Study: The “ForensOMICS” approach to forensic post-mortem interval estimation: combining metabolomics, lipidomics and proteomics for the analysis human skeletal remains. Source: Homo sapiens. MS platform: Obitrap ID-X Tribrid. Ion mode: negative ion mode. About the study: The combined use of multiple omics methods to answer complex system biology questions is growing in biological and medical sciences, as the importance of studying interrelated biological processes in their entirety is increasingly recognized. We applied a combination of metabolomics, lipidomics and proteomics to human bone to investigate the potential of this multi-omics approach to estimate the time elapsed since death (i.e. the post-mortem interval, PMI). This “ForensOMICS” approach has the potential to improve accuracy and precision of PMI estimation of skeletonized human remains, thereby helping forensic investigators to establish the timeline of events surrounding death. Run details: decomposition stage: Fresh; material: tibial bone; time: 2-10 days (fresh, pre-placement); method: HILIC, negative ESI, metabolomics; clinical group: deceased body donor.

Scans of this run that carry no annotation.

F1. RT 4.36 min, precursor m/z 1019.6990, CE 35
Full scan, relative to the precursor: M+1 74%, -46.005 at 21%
122.1640:25 122.9773:21 133.1768:24 281.2459:47 293.2104:100 301.9621:33 374.7988:33 526.9345:32 722.8998:35 967.2144:43 1006.8575:35

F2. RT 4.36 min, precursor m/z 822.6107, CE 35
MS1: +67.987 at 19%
92.0816:8 93.1257:6 125.0962:32 127.9602:11 139.1212:14 147.9863:11 168.0803:12 173.1553:12 187.0961:20 221.9032:13 258.7705:14 282.2504:22 588.0972:16 776.5731:45 822.6126:100

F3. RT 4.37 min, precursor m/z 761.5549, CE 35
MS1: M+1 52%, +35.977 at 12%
108.0571:8 111.0808:15 117.9917:8 119.1025:10 121.8487:9 125.0967:9 177.2086:12 187.9113:13 194.0404:17 272.7242:13 281.2459:20 425.3834:12 432.7693:14 473.7038:16 499.8575:15 523.3215:16 553.6006:15 761.5532:100

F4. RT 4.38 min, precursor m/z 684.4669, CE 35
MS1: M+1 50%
110.0024:22 112.9848:66 200.8129:18 327.1316:19 401.0772:18 494.0317:19 505.3186:27 506.3211:100 549.7423:17 638.4183:31

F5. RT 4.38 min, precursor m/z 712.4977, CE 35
136.8562:84 145.9264:100 165.9878:86 229.8558:89 243.7780:85 370.3317:92 535.0837:94 614.6672:94

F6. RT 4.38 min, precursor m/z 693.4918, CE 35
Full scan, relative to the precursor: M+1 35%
84.9929:53 104.8710:55 144.0821:44 191.8420:53 241.7374:50 441.3942:48 609.8123:49 647.3340:70 647.5307:100

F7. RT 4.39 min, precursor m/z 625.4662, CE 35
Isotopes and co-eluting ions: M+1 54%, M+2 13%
122.0273:25 125.0965:100 128.1150:24 131.0258:27 209.7793:29 255.2315:45 293.1746:77 294.1661:27 315.0612:58 329.4046:32 410.7186:31 447.1586:76 499.3640:57

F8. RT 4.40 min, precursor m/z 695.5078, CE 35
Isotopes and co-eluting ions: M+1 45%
155.1624:67 216.1354:64 216.9221:80 281.2466:100 316.3332:95 342.3215:72 439.6778:72 471.0130:75 471.5450:74 593.7701:84

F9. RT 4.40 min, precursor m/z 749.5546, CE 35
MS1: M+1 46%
113.0238:13 125.0964:22 127.9940:8 154.1033:9 162.8058:8 175.0848:12 187.0966:12 197.2417:10 255.2315:15 295.2253:11 299.3480:10 339.0164:10 361.8994:13 416.4319:12 434.3948:12 522.1606:11 694.2188:12 749.5533:100

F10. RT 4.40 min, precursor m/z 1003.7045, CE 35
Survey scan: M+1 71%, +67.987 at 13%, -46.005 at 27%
138.0581:58 166.0205:76 202.8801:87 412.1763:87 446.0355:85 451.2047:80 725.6960:97 892.6279:100

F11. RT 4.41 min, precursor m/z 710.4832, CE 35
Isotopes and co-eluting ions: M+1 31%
85.0270:91 196.0785:88 214.9881:80 235.0054:76 409.4201:84 484.5473:77 615.3079:100 699.0544:81

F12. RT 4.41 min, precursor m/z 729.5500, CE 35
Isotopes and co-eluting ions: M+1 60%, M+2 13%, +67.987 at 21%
83.7073:14 107.5114:12 112.3588:12 113.6832:11 125.4544:14 147.2846:17 147.2939:21 147.3031:29 147.3134:63 147.3226:25 147.3313:19 147.3401:12 147.3746:12 173.4049:100 192.1800:12 273.4369:13 367.8320:13 513.1605:16

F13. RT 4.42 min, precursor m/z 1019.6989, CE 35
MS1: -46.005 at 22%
104.0175:24 121.1332:29 293.2100:100 295.2276:46 340.4004:41 364.6680:42 555.6083:40 634.1039:48 648.0997:47 978.3833:52

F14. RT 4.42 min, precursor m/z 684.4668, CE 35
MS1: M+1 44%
100.9330:24 103.0417:22 112.9848:62 121.9889:21 158.9743:29 193.8299:23 220.8128:23 418.8267:25 469.9607:25 506.3205:100 546.9650:23 638.4177:58

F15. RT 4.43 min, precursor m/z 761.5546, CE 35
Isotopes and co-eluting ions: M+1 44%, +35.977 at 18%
86.9543:6 96.0655:5 101.0684:5 111.0811:9 112.9848:6 139.0063:8 151.1094:8 203.0634:8 206.7706:8 239.1540:9 281.2467:15 287.0204:10 287.6947:8 326.1907:9 625.4964:10 633.5721:11 761.5550:100

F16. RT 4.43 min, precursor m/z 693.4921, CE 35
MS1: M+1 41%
152.1501:49 168.8092:48 206.0160:48 281.2467:73 288.2583:49 310.1575:48 629.3286:45 647.5294:100

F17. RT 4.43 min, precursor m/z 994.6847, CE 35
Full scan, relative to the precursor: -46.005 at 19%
103.9094:39 125.9879:47 143.9699:50 352.7301:64 489.4438:76 569.6528:81 594.9814:100 615.8083:67 621.8062:75 818.2546:82 942.3382:73

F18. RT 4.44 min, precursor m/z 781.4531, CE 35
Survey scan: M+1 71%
85.9903:8 89.0504:8 100.9329:83 107.1472:11 115.9199:67 140.8752:14 158.9744:100 167.9209:15 280.0154:17 311.1968:20 452.0398:18 675.7010:20 771.6385:19

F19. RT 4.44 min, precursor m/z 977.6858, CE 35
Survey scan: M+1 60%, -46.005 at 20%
109.9096:45 148.1612:59 176.9112:63 215.9202:88 241.9553:65 255.2313:81 268.8632:100

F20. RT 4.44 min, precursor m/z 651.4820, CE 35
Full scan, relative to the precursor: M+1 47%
99.1259:23 115.1324:25 125.0965:100 187.0964:29 188.9992:24 281.2468:68 387.2359:43 389.1929:24 651.4829:49

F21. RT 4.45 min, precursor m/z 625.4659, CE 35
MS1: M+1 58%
97.9935:37 125.0965:75 143.1067:39 236.1037:87 255.2309:63 293.1752:51 308.1608:37 315.0614:85 326.7950:42 447.1578:100 468.7919:45 486.0686:37 533.8380:44 543.9368:39 579.2562:73

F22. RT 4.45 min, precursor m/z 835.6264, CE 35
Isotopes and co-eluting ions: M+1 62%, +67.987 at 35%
121.1364:8 125.0966:11 139.8550:8 140.1207:8 155.1069:10 159.9515:9 241.1140:12 255.0403:11 256.1193:11 281.2464:17 290.3070:13 297.2435:13 357.7628:11 364.9073:15 602.1802:11 629.3729:13 635.2447:12 835.6255:100

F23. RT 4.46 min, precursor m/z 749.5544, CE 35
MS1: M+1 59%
97.0653:16 114.1167:13 125.0965:34 233.0798:22 260.9964:20 549.9745:27 575.6931:23 604.2401:23 636.0530:22 686.7198:25 749.5543:100

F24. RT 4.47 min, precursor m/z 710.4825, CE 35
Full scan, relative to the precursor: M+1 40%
101.0850:75 114.0936:94 122.9526:100 172.8728:67 177.8689:91 182.1799:83 280.7231:74 376.0180:96 383.2983:77 499.8235:79

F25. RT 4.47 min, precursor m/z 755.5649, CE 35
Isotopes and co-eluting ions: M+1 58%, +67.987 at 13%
116.0518:67 147.1378:67 185.9408:76 194.9014:100 230.0170:86 303.2246:98 317.2462:99 611.8661:93 648.1511:90

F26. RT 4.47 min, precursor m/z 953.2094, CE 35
115.8991:58 223.0271:100 278.9401:93 301.8991:87 319.1255:98 332.1214:81 370.9739:91 516.1645:87 534.1587:86 667.2827:100

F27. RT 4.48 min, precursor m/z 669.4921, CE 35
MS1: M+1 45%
98.8839:71 220.2110:76 239.7570:69 298.9596:92 456.4959:65 489.5030:78 491.2349:100 580.7303:77

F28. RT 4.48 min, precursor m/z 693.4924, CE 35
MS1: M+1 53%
89.9524:39 97.9195:42 145.8976:47 266.0840:43 281.2483:48 317.8124:42 425.0695:44 473.9875:46 480.7096:50 586.1946:50 647.5338:100

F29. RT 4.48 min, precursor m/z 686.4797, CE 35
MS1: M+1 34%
130.0789:35 143.0121:32 158.1554:36 182.2324:34 196.9281:37 462.2824:57 477.1509:41 488.3845:36 508.3248:100 519.2527:36 559.0088:39 640.4178:45

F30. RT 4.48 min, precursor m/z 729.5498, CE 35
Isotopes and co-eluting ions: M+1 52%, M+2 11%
184.2270:88 220.1075:87 302.1332:88 356.1236:91 360.8247:97 370.1450:90 393.9400:100 401.3990:94 647.8569:93 675.3922:100

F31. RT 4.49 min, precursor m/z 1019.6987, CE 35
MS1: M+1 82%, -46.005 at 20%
99.0345:29 100.0353:33 109.8607:33 115.9845:32 126.9372:36 149.1267:45 201.8176:49 249.1189:56 281.2471:83 293.2113:100 295.2247:55 355.6871:50 367.2652:55 521.8875:64 813.7529:55 839.2267:59

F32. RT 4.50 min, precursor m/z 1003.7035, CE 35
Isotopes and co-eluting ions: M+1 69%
119.0388:39 157.9775:47 257.9870:62 259.0186:60 295.2258:85 303.9326:49 371.9854:60 468.8398:64 520.5712:55 523.1098:53 740.2681:61 875.3386:63 957.6999:100

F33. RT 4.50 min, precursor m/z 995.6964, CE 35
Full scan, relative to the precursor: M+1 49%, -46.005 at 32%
99.8923:49 103.9936:58 114.8527:48 141.9770:65 161.1104:65 164.1779:77 186.1110:71 221.0578:77 244.0365:82 255.2311:98 288.1638:82 309.8726:78 311.2177:88 392.3310:84 474.6766:100 703.1185:93

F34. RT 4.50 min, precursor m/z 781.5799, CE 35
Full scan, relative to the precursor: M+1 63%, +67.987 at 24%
96.9926:19 100.9330:85 111.0807:80 115.9198:39 125.0962:35 158.9743:100 221.7894:35 255.2313:54 275.8687:37 295.2264:67 311.3569:36 367.0344:32 414.9120:35 485.3453:43 525.3411:87 525.5459:41 556.7642:35 607.5165:34

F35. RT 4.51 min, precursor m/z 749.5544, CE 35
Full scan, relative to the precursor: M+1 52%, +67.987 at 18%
125.0962:31 161.1273:13 208.7684:13 222.9206:12 226.8452:12 227.2005:13 255.2315:16 348.2561:13 573.8925:17 654.4496:14 749.5530:100

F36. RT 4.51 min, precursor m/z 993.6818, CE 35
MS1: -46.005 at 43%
135.1702:56 162.8638:56 255.2324:81 281.2468:68 527.0327:80 527.0770:78 672.0013:100

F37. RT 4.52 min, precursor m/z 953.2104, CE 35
99.1216:42 105.8683:56 130.0065:52 133.9923:53 139.0907:68 179.9247:89 194.0228:74 223.0265:100 341.9141:92 431.1613:85 511.3452:80 780.6133:95 872.2493:96 940.6781:91

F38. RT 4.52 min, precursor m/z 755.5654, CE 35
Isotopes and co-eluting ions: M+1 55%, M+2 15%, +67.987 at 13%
99.0614:28 102.1254:29 112.1061:34 115.9202:42 158.9747:67 243.2384:52 253.9181:49 281.2473:100 339.9052:47 353.1685:57 387.6866:61 412.7004:54 600.7307:57 728.2711:56 755.5683:62

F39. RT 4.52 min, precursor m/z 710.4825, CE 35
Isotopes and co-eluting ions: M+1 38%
89.0794:89 126.0877:80 141.9046:84 160.0510:88 345.3987:90 381.6756:86 393.2098:90 414.3333:100 486.5636:93 542.5146:91 581.5549:100 612.2468:99

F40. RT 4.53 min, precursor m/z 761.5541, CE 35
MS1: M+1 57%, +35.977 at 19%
111.0808:23 147.0931:17 149.1928:18 190.0255:21 199.8200:22 234.8593:22 272.2495:27 602.9341:24 729.5151:27 761.5541:100

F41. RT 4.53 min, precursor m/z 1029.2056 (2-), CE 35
160.1138:7 173.4077:100 233.2702:8 243.7930:9 418.8518:10 421.5524:9 545.2087:9 740.7574:11 826.1728:10 1724.5034:10

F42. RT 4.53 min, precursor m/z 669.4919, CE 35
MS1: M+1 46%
115.8433:100 200.9290:77 349.0713:80 398.0423:78 450.8203:82 486.3408:87 559.0655:83

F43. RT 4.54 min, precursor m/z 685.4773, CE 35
112.9847:68 250.9143:47 507.3190:91 548.8391:55 639.4164:100

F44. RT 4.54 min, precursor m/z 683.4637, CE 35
100.9329:7 277.1909:7 343.2506:7 505.3179:100 543.0023:7 637.4146:25

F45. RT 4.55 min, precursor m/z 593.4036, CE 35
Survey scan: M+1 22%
89.0754:71 94.8915:67 223.1748:66 225.1573:66 226.1285:66 232.7824:100 265.0929:85 283.1077:77 338.2575:68 338.2832:89 352.2947:72 496.7659:85 534.3179:77

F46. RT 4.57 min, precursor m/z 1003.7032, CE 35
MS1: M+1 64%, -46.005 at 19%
106.9102:45 109.9518:50 127.0423:72 168.1476:84 186.8996:90 187.0741:80 218.1142:77 284.8630:89 325.0461:83 337.7638:90 368.9822:81 375.1364:83 377.9338:92 662.4905:100

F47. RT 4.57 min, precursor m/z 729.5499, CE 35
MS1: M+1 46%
88.0128:88 94.0455:76 126.0716:77 150.1115:75 168.9642:99 444.1505:100 462.7487:87 588.5397:90 659.2067:89

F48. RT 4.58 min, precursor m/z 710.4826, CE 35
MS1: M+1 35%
121.8405:100 324.0216:100 361.9272:91 467.8289:89 529.4294:88 655.4140:97

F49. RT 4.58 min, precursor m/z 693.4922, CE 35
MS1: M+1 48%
82.0108:28 112.0799:28 131.0031:35 279.2316:100 293.2115:43 356.2101:32 365.2580:32 419.2672:34 629.5226:30 647.5279:44

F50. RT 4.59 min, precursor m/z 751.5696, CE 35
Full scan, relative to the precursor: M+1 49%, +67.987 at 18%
97.0652:36 112.9849:6 125.0965:17 132.9021:8 145.0389:8 187.0958:11 196.9530:8 247.0124:8 251.1554:9 255.2320:23 276.3443:10 297.2415:23 471.3299:14 472.1432:11 513.3414:19 705.5004:14 734.2797:10 751.5683:100

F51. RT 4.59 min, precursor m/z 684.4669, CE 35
128.1538:51 182.7975:60 314.3880:59 407.0793:53 507.3169:100 650.6842:57

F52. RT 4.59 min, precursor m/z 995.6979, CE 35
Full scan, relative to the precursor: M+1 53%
100.9145:45 110.0426:39 112.0232:46 138.8172:54 149.8821:58 200.7668:53 301.8298:74 437.3256:73 548.6862:71 557.1464:84 715.8961:83 742.0765:75 810.9443:74 831.8477:83 832.7560:84 949.4581:100

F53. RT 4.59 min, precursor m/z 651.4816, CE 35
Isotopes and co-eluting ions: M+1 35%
170.0466:84 344.8935:100 515.8887:89 620.9526:97

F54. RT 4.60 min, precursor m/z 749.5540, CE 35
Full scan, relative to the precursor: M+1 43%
97.0652:22 113.0237:8 148.9812:9 198.1099:10 301.7113:13 430.8162:14 681.0486:13 749.5539:100

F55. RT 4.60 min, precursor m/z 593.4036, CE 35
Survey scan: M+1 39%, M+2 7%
93.9356:87 153.0197:88 183.0050:93 253.3173:94 304.7318:100 476.1982:87 493.2113:91 546.6844:96 552.1527:87

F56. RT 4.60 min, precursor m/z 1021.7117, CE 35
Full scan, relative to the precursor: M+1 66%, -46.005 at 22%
121.0313:55 294.1654:95 320.1962:87 323.7853:83 433.2390:80 548.9574:100 968.5931:81

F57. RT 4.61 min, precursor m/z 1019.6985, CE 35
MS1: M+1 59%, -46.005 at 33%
101.9720:40 105.8736:46 112.0615:45 128.8434:47 132.8677:58 183.8636:60 293.2103:100 308.6741:66 317.7282:85 385.3461:66 932.9410:74

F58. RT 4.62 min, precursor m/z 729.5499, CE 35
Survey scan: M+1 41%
105.1442:95 148.0103:85 267.1501:92 361.8060:100 379.6694:83 483.3007:93 549.7635:95 617.5757:89

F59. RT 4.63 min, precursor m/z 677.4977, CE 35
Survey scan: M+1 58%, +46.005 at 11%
136.9907:80 164.8605:85 252.7766:89 291.0590:85 371.9225:80 527.4943:100

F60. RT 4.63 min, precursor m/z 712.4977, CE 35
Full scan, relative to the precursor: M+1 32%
95.1091:88 134.9940:89 245.2846:98 378.9869:97 450.3935:100 669.0448:91

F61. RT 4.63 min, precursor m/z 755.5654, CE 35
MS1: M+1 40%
145.9821:53 164.1867:63 185.9535:54 281.2481:100 289.9793:60 295.2137:57 430.8856:67 587.4551:68 734.7125:77

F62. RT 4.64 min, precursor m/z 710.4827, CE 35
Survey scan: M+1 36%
99.0571:71 173.1720:100 240.8577:70 252.2293:89 252.7516:99 274.1688:75 370.6923:76 489.7512:96 645.9141:81

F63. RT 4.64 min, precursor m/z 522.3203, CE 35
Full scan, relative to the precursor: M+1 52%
72.3409:8 82.4131:7 92.5813:8 113.3994:9 125.6693:9 150.6281:7 150.6866:7 171.5712:8 173.4049:100 242.6470:8 278.4169:8 336.3918:8 352.2484:7 360.8497:8 370.4678:8

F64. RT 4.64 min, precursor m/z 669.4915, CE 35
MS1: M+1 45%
82.0808:77 126.8390:87 255.2317:96 335.9766:98 551.1451:100

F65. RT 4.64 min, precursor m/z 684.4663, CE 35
94.0283:39 112.9849:86 131.1573:48 233.9996:44 312.3599:46 369.1522:55 507.3189:100 518.4330:46 601.8419:43

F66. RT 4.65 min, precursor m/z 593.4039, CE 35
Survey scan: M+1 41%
172.9934:77 296.7678:84 316.3727:78 348.3575:79 420.1588:100

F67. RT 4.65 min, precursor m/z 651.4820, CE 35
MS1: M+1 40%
117.1057:86 123.0274:87 145.9205:75 166.9677:89 213.9902:81 291.2758:79 348.8687:80 464.7474:100 544.6978:86 561.6796:96

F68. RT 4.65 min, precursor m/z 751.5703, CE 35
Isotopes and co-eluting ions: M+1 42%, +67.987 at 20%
95.0498:6 97.0652:30 99.9161:5 106.9991:5 144.1043:8 166.1407:8 170.1871:7 213.0692:10 231.9653:9 255.2318:31 297.2418:21 375.0901:11 471.3287:18 490.0682:9 751.5670:100

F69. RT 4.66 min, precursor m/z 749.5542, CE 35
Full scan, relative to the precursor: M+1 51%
84.0630:8 88.9135:9 97.0653:12 107.9462:11 125.0966:18 156.1593:16 203.9648:18 255.2319:24 320.2447:18 376.4657:19 470.9205:19 731.5527:19 749.5534:100

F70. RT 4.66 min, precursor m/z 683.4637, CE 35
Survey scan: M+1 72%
93.0163:7 222.7648:7 311.1921:8 317.8494:9 388.9276:7 406.1102:8 505.3179:100 554.7448:8 612.7429:8 637.4144:56

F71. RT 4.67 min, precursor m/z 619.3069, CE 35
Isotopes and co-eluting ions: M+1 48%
88.1171:18 90.0265:21 100.9330:74 114.9201:19 115.9202:38 158.9746:100 278.9119:22 343.2140:20 453.6841:22 483.2989:28

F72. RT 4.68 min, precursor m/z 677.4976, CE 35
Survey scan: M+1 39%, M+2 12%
102.0152:61 125.0967:100 174.0494:75 269.1166:63 308.7050:62 544.0972:68 650.2845:84

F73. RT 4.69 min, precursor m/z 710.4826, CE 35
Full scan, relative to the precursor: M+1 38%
105.8760:81 115.8805:77 156.1696:100 181.2087:99 230.7417:91 337.8392:82 485.9062:81 553.0364:80 570.6072:90 599.8497:98

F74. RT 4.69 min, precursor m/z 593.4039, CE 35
75.8976:81 197.8929:100 235.7572:81 363.4474:79 366.8637:100 431.2621:84 449.8602:81 466.7675:84
